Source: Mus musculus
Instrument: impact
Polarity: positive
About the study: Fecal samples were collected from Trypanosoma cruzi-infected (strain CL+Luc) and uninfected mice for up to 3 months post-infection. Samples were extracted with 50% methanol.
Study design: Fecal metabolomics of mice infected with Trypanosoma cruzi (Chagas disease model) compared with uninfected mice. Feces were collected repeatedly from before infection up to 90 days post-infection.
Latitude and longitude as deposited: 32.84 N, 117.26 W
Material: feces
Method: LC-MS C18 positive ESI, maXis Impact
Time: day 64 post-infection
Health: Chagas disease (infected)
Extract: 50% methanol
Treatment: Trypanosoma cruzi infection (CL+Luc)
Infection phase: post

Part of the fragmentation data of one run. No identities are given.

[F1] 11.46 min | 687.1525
117.095 = 679
157.105 = 353
157.126 = 318
175.138 = 481
186.128 = 468
233.177 = 298
313.202 = 364
331.212 = 311
351.228 = 330
371.243 = 303
380.247 = 531
389.252 = 945
409.270 = 999
429.284 = 385
438.289 = 958
438.794 = 439
447.290 = 934
467.310 = 963
467.810 = 430
496.332 = 679
496.831 = 383
505.334 = 941
525.349 = 614
563.376 = 737
621.416 = 613
679.462 = 951
680.461 = 456
685.457 = 874

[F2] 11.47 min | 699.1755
87.049 = 272
99.085 = 329
108.090 = 268
115.080 = 295
117.095 = 784
157.127 = 353
175.135 = 724
186.127 = 420
233.177 = 390
313.202 = 282
331.213 = 239
351.228 = 244
371.241 = 244
380.247 = 398
389.251 = 749
409.269 = 716
438.290 = 717
438.790 = 314
447.294 = 999
467.309 = 656
467.810 = 307
496.330 = 472
505.335 = 862
506.340 = 258
525.351 = 365
563.376 = 833
621.417 = 767
679.461 = 745

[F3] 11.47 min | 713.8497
99.085 = 352
115.080 = 353
117.096 = 999
157.125 = 463
175.136 = 934
233.176 = 435
373.240 = 352
375.235 = 409
389.253 = 509
409.268 = 386
431.281 = 484
433.276 = 491
438.288 = 494
447.293 = 659
460.302 = 435
467.309 = 613
491.318 = 562
505.333 = 576
549.361 = 469
563.378 = 530
607.403 = 376
621.418 = 577
665.445 = 476
679.459 = 500
710.968 = 463
711.224 = 843
711.473 = 855
711.725 = 448

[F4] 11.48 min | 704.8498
99.085 = 274
117.096 = 641
157.126 = 295
175.137 = 471
186.128 = 345
233.178 = 315
313.201 = 345
380.249 = 463
389.252 = 672
409.268 = 752
409.769 = 346
438.289 = 882
438.792 = 402
447.294 = 999
467.310 = 826
467.812 = 384
496.332 = 727
496.832 = 409
505.335 = 833
525.352 = 557
525.852 = 281
554.373 = 380
563.377 = 811
583.393 = 295
621.418 = 848
622.423 = 276
679.460 = 971
680.464 = 345

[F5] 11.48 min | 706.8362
117.095 = 548
175.136 = 400
186.128 = 307
313.202 = 284
351.227 = 307
371.242 = 293
380.248 = 631
389.252 = 641
409.268 = 844
409.769 = 381
438.289 = 999
438.791 = 468
447.293 = 810
467.310 = 996
467.813 = 486
496.330 = 783
496.833 = 428
505.335 = 693
525.350 = 620
525.855 = 318
554.373 = 444
554.875 = 252
563.376 = 597
583.392 = 272
621.419 = 706
622.424 = 288
679.460 = 800
680.463 = 303

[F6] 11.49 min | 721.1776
117.095 = 734
175.137 = 584
373.240 = 551
375.236 = 524
380.247 = 711
389.252 = 709
402.262 = 924
409.270 = 919
431.280 = 912
433.278 = 862
438.290 = 999
447.292 = 789
460.303 = 996
460.802 = 578
467.309 = 835
489.322 = 830
491.318 = 671
496.331 = 629
505.332 = 645
518.344 = 724
525.352 = 544
547.363 = 630
549.358 = 552
563.377 = 688
607.402 = 629
621.418 = 738
665.442 = 814
679.458 = 709

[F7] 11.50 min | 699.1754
87.049 = 244
99.085 = 244
108.090 = 228
117.095 = 807
157.126 = 338
175.136 = 588
186.128 = 333
233.178 = 419
313.201 = 272
331.212 = 276
351.227 = 254
371.242 = 268
380.248 = 425
389.252 = 729
409.270 = 577
438.289 = 662
447.293 = 999
467.310 = 632
496.331 = 476
505.336 = 990
506.336 = 220
525.351 = 391
525.852 = 224
554.371 = 311
563.376 = 806
621.417 = 812
679.458 = 779
680.461 = 235

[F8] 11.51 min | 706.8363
117.095 = 526
175.136 = 373
186.128 = 315
313.201 = 311
351.226 = 322
371.242 = 304
380.248 = 606
389.252 = 678
409.268 = 836
409.771 = 371
438.289 = 966
438.791 = 467
447.294 = 901
467.310 = 999
467.812 = 570
496.331 = 782
496.832 = 474
505.334 = 764
525.352 = 600
525.853 = 373
554.372 = 399
554.874 = 281
563.376 = 686
583.393 = 265
621.419 = 710
622.422 = 282
679.459 = 845
680.462 = 373

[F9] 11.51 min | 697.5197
87.049 = 290
99.086 = 321
115.080 = 326
117.095 = 828
157.109 = 286
157.125 = 407
175.136 = 678
186.128 = 292
233.177 = 533
313.201 = 328
371.242 = 292
380.250 = 517
389.252 = 637
409.266 = 854
438.289 = 933
438.792 = 312
447.293 = 999
467.311 = 832
467.811 = 376
496.331 = 821
496.834 = 292
505.333 = 781
525.352 = 530
554.371 = 308
563.376 = 749
621.417 = 732
679.461 = 660
680.465 = 292

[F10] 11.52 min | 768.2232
99.085 = 454
115.080 = 326
117.096 = 999
157.126 = 403
175.136 = 575
186.127 = 318
233.178 = 593
388.244 = 404
389.255 = 384
405.246 = 406
409.270 = 370
417.266 = 381
438.289 = 397
446.287 = 478
447.294 = 486
463.290 = 318
467.310 = 365
475.307 = 547
491.322 = 345
504.327 = 523
505.334 = 560
533.349 = 472
563.378 = 409
679.460 = 539
706.154 = 337
721.160 = 419
737.500 = 493
753.499 = 490

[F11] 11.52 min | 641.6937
117.095 = 695
175.136 = 508
349.184 = 514
373.242 = 746
389.250 = 545
395.256 = 919
402.260 = 591
403.249 = 689
409.265 = 657
417.264 = 614
418.257 = 551
424.270 = 775
431.287 = 534
438.295 = 651
446.287 = 651
447.289 = 537
460.304 = 574
467.312 = 798
489.327 = 669
490.311 = 749
519.335 = 999
525.349 = 717
547.362 = 712
563.369 = 844
569.376 = 566
584.387 = 511
591.391 = 514
621.408 = 698

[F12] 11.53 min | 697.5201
99.085 = 297
108.091 = 307
115.079 = 357
117.095 = 828
157.126 = 372
175.137 = 740
186.127 = 320
233.177 = 383
313.202 = 308
351.227 = 256
380.246 = 540
380.750 = 328
389.251 = 681
409.269 = 793
409.770 = 280
438.289 = 846
438.790 = 363
447.292 = 999
467.309 = 713
467.812 = 342
496.332 = 659
505.334 = 770
525.351 = 441
525.852 = 301
554.373 = 294
563.376 = 658
621.416 = 581
679.462 = 531
